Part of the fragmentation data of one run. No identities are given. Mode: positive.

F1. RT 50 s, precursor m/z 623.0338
major [>20%]: 393.9699, 475.9937, 477.9861, 540.0060, 558.0173, 623.0309 | moderate [5-20%]: 269.9352, 287.9443, 289.9438, 290.9265, 331.9529, 351.9619, 353.9585, 413.9772, 415.9703, 455.9856, 457.9850, 478.9877, 541.0074 | minor [<5%]: 204.9773, 309.9546, 311.9504, 329.9583, 333.9513, 349.9673, 391.9783, 395.9691, 494.0050

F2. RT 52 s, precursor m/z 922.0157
major [>20%]: 922.0135 | moderate [5-20%]: 136.0461, 136.0633, 169.9760, 175.1154, 213.0646, 301.1382, 414.1086, 803.9451, 833.2432

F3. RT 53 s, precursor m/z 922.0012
major [>20%]: 125.0152, 152.0609, 174.0278, 263.1024, 264.1432, 319.1411, 358.1336, 414.8729, 484.1019, 506.0536, 517.2122, 767.3176, 802.1052

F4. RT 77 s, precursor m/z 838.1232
major [>20%]: 144.0799, 217.0947, 218.0916, 622.0316 | moderate [5-20%]: 219.1016, 623.0328, 624.0309 | minor [<5%]: 216.0518, 295.0838, 578.2483, 621.7379, 644.0059

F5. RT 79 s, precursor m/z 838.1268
major [>20%]: 144.0823, 217.0950, 218.0916, 622.0282 | moderate [5-20%]: 148.0772, 175.1257, 203.0517, 219.1044, 623.0480 | minor [<5%]: 112.0881, 218.0048, 477.9905, 540.0079, 557.9952, 602.0645, 621.8329, 621.9230, 622.6071, 624.0489

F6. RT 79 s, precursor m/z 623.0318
major [>20%]: 393.9713, 455.9876, 475.9944, 477.9898, 540.0070, 558.0198, 623.0318 | moderate [5-20%]: 269.9390, 287.9472, 289.9428, 290.9295, 309.9539, 311.9477, 329.9536, 331.9527, 333.9485, 351.9606, 353.9577, 395.9655, 413.9730, 415.9721, 457.9806, 541.0075, 559.0243 | minor [<5%]: 204.9747, 291.9353, 349.9650, 391.9773

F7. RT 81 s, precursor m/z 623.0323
major [>20%]: 393.9702, 475.9911, 477.9890, 540.0065, 558.0182, 623.0330 | moderate [5-20%]: 289.9417, 291.9398, 331.9531, 351.9591, 353.9543, 373.9654, 413.9748, 415.9725, 455.9854, 457.9827, 478.9920, 541.0108 | minor [<5%]: 269.9394, 274.9283, 287.9486, 290.9257, 329.9608, 333.9469, 349.9664, 395.9684, 539.8785, 559.0226

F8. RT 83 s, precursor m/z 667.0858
major [>20%]: 622.0292 | moderate [5-20%]: 393.9760, 455.9924, 477.9842, 540.0121, 558.0065, 621.9294, 623.0258 | minor [<5%]: 289.9465, 369.2251, 465.0640

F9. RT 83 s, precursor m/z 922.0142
major [>20%]: 922.0248 | moderate [5-20%]: 175.1105, 190.0590, 453.9641, 521.1884, 585.0251, 715.2231

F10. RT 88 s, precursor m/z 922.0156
major [>20%]: 922.0120 | moderate [5-20%]: 175.1298, 485.2256, 584.0017, 790.0156 | minor [<5%]: 789.2846

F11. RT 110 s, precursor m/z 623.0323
major [>20%]: 393.9708, 455.9898, 477.9888, 540.0062, 558.0179, 623.0324 | moderate [5-20%]: 289.9422, 291.9342, 331.9531, 351.9568, 353.9580, 413.9781, 415.9707, 475.9921, 541.0097 | minor [<5%]: 125.9939, 247.9362, 269.9352, 287.9413, 290.9280, 311.9483, 373.9595, 391.9731, 416.9567, 457.9821, 478.9912, 559.0123

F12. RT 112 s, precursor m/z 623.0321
major [>20%]: 393.9714, 455.9854, 475.9954, 477.9875, 540.0069, 558.0171, 623.0345 | moderate [5-20%]: 125.9926, 287.9446, 289.9410, 290.9221, 331.9529, 333.9498, 351.9592, 353.9564, 395.9676, 413.9759, 415.9725, 457.9864, 541.0035 | minor [<5%]: 245.9395, 309.9451, 311.9440, 329.9580, 352.9477, 373.9691, 478.9941, 559.0188

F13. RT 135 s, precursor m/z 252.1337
major [>20%]: 163.1216, 165.1394, 191.1195, 209.1292 | moderate [5-20%]: 126.0566, 135.0894, 136.0671, 136.1101, 137.1001, 146.0973, 153.1120, 162.0858, 164.0915, 164.1242, 165.1015, 174.0892, 181.1300, 192.1216, 252.1362 | minor [<5%]: 106.0437, 138.0535, 148.0725, 148.1160, 164.0574, 181.0443, 181.0971, 209.0813, 210.1337

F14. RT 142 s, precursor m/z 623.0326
major [>20%]: 393.9687, 455.9856, 475.9938, 477.9880, 540.0059, 558.0175, 623.0320 | moderate [5-20%]: 269.9355, 287.9429, 289.9445, 290.9267, 291.9398, 329.9546, 331.9548, 351.9611, 353.9558, 395.9701, 413.9719, 415.9705, 457.9822, 541.0102 | minor [<5%]: 311.9406, 349.9648, 352.9421, 373.9631, 393.9148, 416.9543, 559.0139

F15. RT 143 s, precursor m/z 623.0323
major [>20%]: 393.9715, 475.9934, 477.9889, 540.0071, 558.0174, 623.0323 | moderate [5-20%]: 289.9440, 290.9309, 331.9507, 351.9600, 395.9713, 413.9758, 415.9695, 455.9854, 457.9838, 541.0106 | minor [<5%]: 168.0057, 204.9729, 267.9413, 269.9366, 287.9439, 311.9432, 333.9486, 352.9456, 373.9658, 391.9741, 478.9814, 559.0157

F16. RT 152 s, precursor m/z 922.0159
major [>20%]: 301.0707, 922.0188 | moderate [5-20%]: 114.0609, 120.0529, 302.0728, 417.1621, 858.3768 | minor [<5%]: 196.0623, 235.0536, 472.2113, 590.2780

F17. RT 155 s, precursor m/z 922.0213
major [>20%]: 301.0688 | moderate [5-20%]: 138.0494, 240.0759, 286.1483, 301.0158, 303.0636, 452.1586, 474.2605, 500.2313, 589.2379, 622.0008, 839.3286

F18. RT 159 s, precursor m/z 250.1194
major [>20%]: 207.1110 | moderate [5-20%]: 105.0670, 135.0951, 136.0617, 137.0448, 137.0687, 137.1125, 151.0910, 151.1173, 161.1119, 163.1326, 164.0586, 178.0814, 179.0791, 179.1090, 189.0960, 190.1054, 206.0989, 248.1015

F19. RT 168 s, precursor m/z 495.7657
major [>20%]: 169.0973, 215.1390, 227.1016, 395.1873 | moderate [5-20%]: 115.0848, 141.1070, 143.0838, 197.0820, 214.1120, 216.1486, 218.0908, 219.0928, 227.0673, 238.1581, 240.1211, 266.1086, 266.1481, 268.1266, 298.1157, 311.1718, 324.1466, 334.1202, 337.1844, 382.2102, 396.2024, 441.2118, 476.2056 | minor [<5%]: 309.0926

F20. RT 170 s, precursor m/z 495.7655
major [>20%]: 169.0980, 215.1386 | moderate [5-20%]: 115.0856, 141.0980, 143.0792, 199.1028, 214.1081, 216.1446, 218.0958, 222.1237, 227.1004, 240.1284, 298.1478, 311.1692, 337.1866, 395.1882, 408.2288 | minor [<5%]: 144.0832, 169.0754, 170.0954, 201.0873, 204.0477, 251.1061, 266.1481, 270.1443, 309.1894, 369.1799, 380.1479

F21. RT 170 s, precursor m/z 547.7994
major [>20%]: 136.0619, 233.1332, 473.2719 | moderate [5-20%]: 102.0531, 144.0654, 145.0569, 152.1062, 169.1323, 185.1598, 198.1210, 213.1187, 226.0809, 226.1198, 228.0982, 234.1323, 245.0827, 248.1654, 261.1260, 262.1135, 277.1147, 327.1601, 340.1591, 359.1826, 360.1943, 367.2329, 474.2362, 474.2844, 543.1715

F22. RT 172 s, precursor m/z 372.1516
major [>20%]: 301.1170 | moderate [5-20%]: 154.0448, 188.0658, 250.1579, 255.1051, 302.1169, 370.1504 | minor [<5%]: 102.0508, 126.0934, 171.1486, 187.0855, 201.1143, 212.0894, 216.0961, 218.0913, 227.1181, 229.1532, 231.1152, 259.0899, 283.0798, 300.1242, 352.1251

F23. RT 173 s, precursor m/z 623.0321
major [>20%]: 393.9710, 455.9901, 475.9906, 477.9879, 540.0055, 558.0163, 623.0341 | moderate [5-20%]: 289.9443, 331.9522, 351.9578, 373.9649, 395.9630, 413.9772, 415.9720, 457.9792, 478.9956, 541.0121 | minor [<5%]: 125.9906, 247.9277, 287.9459, 290.9254, 329.9517, 333.9461, 353.9557, 371.9688, 494.0056

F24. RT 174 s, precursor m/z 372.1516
major [>20%]: 154.0427, 301.1118, 372.1512 | moderate [5-20%]: 167.1060, 187.1066, 188.0672, 239.1060, 255.1135, 283.0923, 301.0395, 302.1208, 370.1390 | minor [<5%]: 123.0914, 142.0468, 148.0636, 159.0642, 173.0643, 174.1080, 190.0500, 199.1065, 210.1455, 215.1146, 218.0391, 220.1163, 244.0272, 256.1100, 261.0914, 289.1880

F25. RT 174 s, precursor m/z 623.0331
major [>20%]: 393.9716, 475.9968, 477.9904, 540.0067, 558.0174, 623.0323 | moderate [5-20%]: 287.9483, 289.9431, 291.9396, 331.9519, 351.9593, 352.9466, 353.9525, 395.9668, 413.9727, 415.9708, 455.9863, 457.9832, 478.9784, 541.0093, 559.0215 | minor [<5%]: 269.9329, 290.9287, 329.9560, 333.9477, 373.9697, 416.9508, 494.0067

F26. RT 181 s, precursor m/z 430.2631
major [>20%]: 133.0598, 157.1342, 185.1237, 229.1195, 246.1475 | moderate [5-20%]: 99.0903, 106.0576, 117.0621, 126.0963, 137.0791, 147.1122, 158.0928, 158.1375, 175.1269, 176.8522, 185.0651, 196.0734, 199.1790, 200.1294, 201.1235, 212.0997, 235.0560, 235.1004, 245.0374, 254.0715, 255.0983, 259.0964, 276.1261

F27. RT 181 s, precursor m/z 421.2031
major [>20%]: 120.0818 | moderate [5-20%]: 96.0663, 114.0430, 115.0876, 120.0037, 120.0509, 153.0676, 165.0532, 188.0724, 191.1010, 191.1207, 202.1212, 205.0066, 219.1149, 220.1121, 227.1217, 234.1404, 255.1140, 261.0792, 261.1188, 276.1493, 286.0466, 286.1221, 358.2042, 376.1298, 376.2124 | minor [<5%]: 204.1311, 409.1969

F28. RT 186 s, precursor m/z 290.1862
major [>20%]: 218.1651, 246.1933, 290.1846 | moderate [5-20%]: 134.1017, 136.1118, 137.0415, 147.0923, 149.0958, 152.1044, 163.1291, 164.1338, 165.1289, 170.0921, 176.1135, 177.1379, 178.1345, 180.0992, 201.1267, 202.1355, 203.1527, 218.0950, 218.1433, 229.1537, 230.1792, 247.1971, 251.1356 | minor [<5%]: 107.0854, 200.0863

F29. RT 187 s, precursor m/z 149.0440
major [>20%]: 115.0018, 119.0834, 122.9685, 133.0127, 134.0158

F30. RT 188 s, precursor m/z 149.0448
major [>20%]: 115.0005, 133.0129, 134.0126 | moderate [5-20%]: 115.0544, 116.0062, 138.9872

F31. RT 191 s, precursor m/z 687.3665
major [>20%]: 227.1400, 298.1756, 355.1961, 424.2195 | moderate [5-20%]: 129.0678, 133.0596, 175.1148, 186.0866, 198.0863, 201.1222, 212.1376, 215.1345, 216.0959, 228.1369, 240.1282, 242.1519, 246.1534, 258.1511, 274.0936, 283.1731, 299.1755, 311.1677, 329.1836, 356.2054, 390.2050, 425.2287, 442.2270, 537.3094

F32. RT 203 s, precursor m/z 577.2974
major [>20%]: 120.0802, 261.1225, 332.1587 | moderate [5-20%]: 143.1158, 191.1202, 219.1137, 262.1257, 333.1623, 403.1951 | minor [<5%]: 121.0821, 143.0837, 171.1144, 175.1074, 219.0760, 220.1168, 290.1472, 304.1633, 305.1709, 404.1928

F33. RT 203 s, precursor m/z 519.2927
major [>20%]: 120.0809, 261.1208, 332.1631 | moderate [5-20%]: 187.1345, 188.0914, 219.1128, 261.0702, 262.1287, 290.1401, 333.1608, 403.1894 | minor [<5%]: 136.0708, 143.1201, 180.0927, 191.0975, 197.1319, 199.1700, 213.1251, 215.1462, 217.0691, 220.1213, 237.1243, 294.1746, 304.1478, 304.1680, 345.1184, 357.1862, 401.2203

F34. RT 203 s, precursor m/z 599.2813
major [>20%]: 496.2556, 599.2804 | moderate [5-20%]: 397.1777, 443.1810, 497.2523, 542.2645 | minor [<5%]: 136.0684, 215.1405, 236.1349, 255.1057, 268.1366, 288.1137, 326.1416, 327.1510, 333.1599, 339.1626, 398.1870, 425.1627, 425.1804, 444.1885, 486.1931, 486.2311, 498.2754, 524.2184, 524.2617, 543.2204, 543.2518, 581.2790

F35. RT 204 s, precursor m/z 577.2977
major [>20%]: 120.0804, 261.1230, 332.1617 | moderate [5-20%]: 121.0843, 143.1191, 219.1126, 262.1218, 290.1482, 333.1638, 403.1950 | minor [<5%]: 143.0863, 171.1156, 175.1068, 191.1186, 304.1592, 403.1347, 404.2086

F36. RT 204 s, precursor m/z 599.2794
major [>20%]: 496.2500, 599.2794 | moderate [5-20%]: 215.1430, 397.1826, 443.1833, 497.2551, 524.2516, 542.2635 | minor [<5%]: 120.0774, 137.0856, 138.0582, 212.1413, 257.1324, 262.1425, 266.0960, 283.1101, 326.1431, 334.1615, 339.1640, 345.1519, 354.1512, 390.1096, 444.1914, 496.1364, 497.1899, 542.2155, 555.2599, 581.2637

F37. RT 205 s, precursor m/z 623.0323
major [>20%]: 393.9692, 475.9931, 477.9919, 540.0065, 558.0186, 623.0320 | moderate [5-20%]: 289.9395, 331.9547, 333.9497, 351.9560, 413.9753, 415.9721, 455.9862, 457.9857, 541.0069 | minor [<5%]: 125.9906, 204.9741, 287.9416, 290.9243, 291.9399, 311.9523, 352.9496, 353.9550, 395.9664, 414.9714, 416.9641, 478.9839, 559.0259

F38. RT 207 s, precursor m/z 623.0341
major [>20%]: 393.9684, 455.9871, 475.9934, 477.9901, 540.0058, 558.0157, 623.0315 | moderate [5-20%]: 287.9455, 289.9435, 290.9250, 291.9393, 331.9539, 333.9536, 351.9597, 391.9724, 395.9607, 413.9789, 415.9649, 457.9821, 478.9886, 541.0087 | minor [<5%]: 204.9747, 269.9327, 329.9572, 349.9542, 352.9413, 373.9569, 559.0222

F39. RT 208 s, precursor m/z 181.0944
major [>20%]: 99.0565, 116.0705, 124.0393, 158.0908, 175.1190 | moderate [5-20%]: 100.0549, 112.0879, 114.0671, 130.0985, 176.1220 | minor [<5%]: 97.0749, 98.9639, 113.0729, 114.0328, 114.9723, 123.0830, 125.0426, 131.0932, 136.0209, 136.0625, 137.0794, 141.0622, 141.0969, 152.0701, 159.0711, 159.1036, 165.1454, 167.0798

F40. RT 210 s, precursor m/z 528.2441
major [>20%]: 429.1740, 528.2418 | moderate [5-20%]: 183.1426, 268.1288, 301.1129, 326.1362, 372.1520, 430.1761, 431.1776 | minor [<5%]: 120.0715, 171.1130, 175.1177, 184.0745, 185.1346, 187.1081, 191.1009, 223.1593, 227.1408, 235.1465, 238.0832, 255.1012, 354.1322, 367.2296, 383.1613, 411.1690, 428.1782, 429.0429, 511.2538

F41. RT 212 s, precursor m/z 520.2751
major [>20%]: 120.0803, 261.1230 | moderate [5-20%]: 121.0841, 189.1243, 191.1180, 219.1126, 262.1270, 304.1625, 332.1585 | minor [<5%]: 115.0861, 118.0862, 143.0808, 203.1014, 220.1140, 261.0724, 333.1678

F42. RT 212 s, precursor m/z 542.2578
major [>20%]: 372.1509, 443.1888, 444.1937, 542.2576 | moderate [5-20%]: 301.1100, 326.1458, 373.1541, 397.1720 | minor [<5%]: 120.0831, 129.1031, 183.0744, 221.1030, 224.0742, 255.0886, 255.1124, 282.1410, 327.1467, 330.1478, 354.1371, 398.1866, 425.1728, 442.2126, 445.1987

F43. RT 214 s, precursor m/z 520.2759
major [>20%]: 120.0803, 261.1195 | moderate [5-20%]: 121.0843, 189.1189, 191.1172, 203.1012, 219.1029, 262.1263, 332.1513 | minor [<5%]: 114.0510, 115.0846, 118.0842, 129.1072, 143.0815, 143.1142, 171.1086, 180.0968, 189.0965, 192.1220, 197.1255, 203.0684, 215.1391, 217.0753, 217.1334, 220.1155, 242.1169, 304.1596, 333.1778

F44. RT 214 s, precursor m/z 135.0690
major [>20%]: 97.0094, 109.0650, 111.0067, 118.0701, 119.0574, 124.0203, 125.0422

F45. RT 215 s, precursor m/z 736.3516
major [>20%]: 120.0800, 129.0632, 171.1124, 173.0922, 201.0864, 204.1300, 231.1083, 237.1208, 242.1486, 258.1068, 259.0940, 277.1149, 330.1304, 343.1952, 371.1894, 387.1478, 388.1500, 472.2373, 500.2282, 647.3004, 736.3585 | moderate [5-20%]: 197.1281, 249.1241, 359.1584, 360.1555, 406.1598, 501.2344, 506.2252

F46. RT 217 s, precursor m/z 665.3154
major [>20%]: 166.0841, 171.1122, 173.0917, 201.0883, 242.1472, 258.1091, 259.0929, 277.1184, 330.1331, 371.1896, 387.1504, 622.0286 | moderate [5-20%]: 102.0525, 120.0793, 129.0619, 172.1134, 197.1242, 213.0880, 231.1014, 237.1224, 241.0871, 278.1161, 326.1703, 343.1993, 388.1441, 419.1396, 500.2276, 665.3130

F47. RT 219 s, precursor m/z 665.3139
major [>20%]: 129.0650, 147.1130, 166.0864, 171.1114, 173.0926, 201.0865, 231.1043, 241.0824, 242.1485, 258.1082, 259.0919, 272.0921, 277.1127, 290.0949, 295.1294, 343.1965, 371.1919, 387.1515, 419.1363, 622.0226, 665.3127 | moderate [5-20%]: 197.1277, 245.0736, 246.1738, 330.1260, 388.1505, 391.1412, 500.2394

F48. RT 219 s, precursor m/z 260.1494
major [>20%]: 124.0731, 152.0702, 175.1195, 183.1478, 185.1258, 200.1263, 228.1111, 228.1730, 229.1516, 251.1456 | moderate [5-20%]: 96.0800, 126.0896, 129.1001, 130.0857, 141.1004, 142.0869, 143.0472, 162.1234, 167.0840, 170.0814, 192.1250, 197.1294, 201.1111, 221.1257, 225.1253, 230.1565, 233.1414, 242.1467

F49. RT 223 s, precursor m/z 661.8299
major [>20%]: 161.0946, 173.0925, 227.1396, 228.1385, 298.1777 | moderate [5-20%]: 145.1028, 147.1158, 247.1102, 258.1053, 262.1415, 263.1375, 343.1903, 349.2235, 355.2003, 371.1823, 375.2349, 381.1471, 385.1594, 393.1935, 424.1980, 426.2302, 474.7262, 475.2317, 500.2261, 543.3394, 560.2804, 620.3239, 622.0322

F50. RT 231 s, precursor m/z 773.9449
major [>20%]: 462.2653, 463.2686, 480.2758, 498.2865 | moderate [5-20%]: 337.2509, 464.2676, 481.2796, 499.2897, 516.2968 | minor [<5%]: 319.2397, 338.2542, 465.2691, 482.2770, 500.2888, 517.3013

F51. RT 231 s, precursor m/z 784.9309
major [>20%]: 462.2650, 463.2690, 480.2762 | moderate [5-20%]: 337.2513, 464.2677, 481.2771, 484.2348, 498.2864, 538.2783 | minor [<5%]: 227.1435, 319.2406, 338.2546, 465.2659, 482.2785, 485.2379, 486.2350, 499.2898, 502.2462, 516.2958, 520.2606, 539.2780

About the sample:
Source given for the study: animalia
MS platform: maXis
Preparation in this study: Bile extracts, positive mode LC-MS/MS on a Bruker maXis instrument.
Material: bile
Method: positive mode LC-MS/MS, maXis
Project: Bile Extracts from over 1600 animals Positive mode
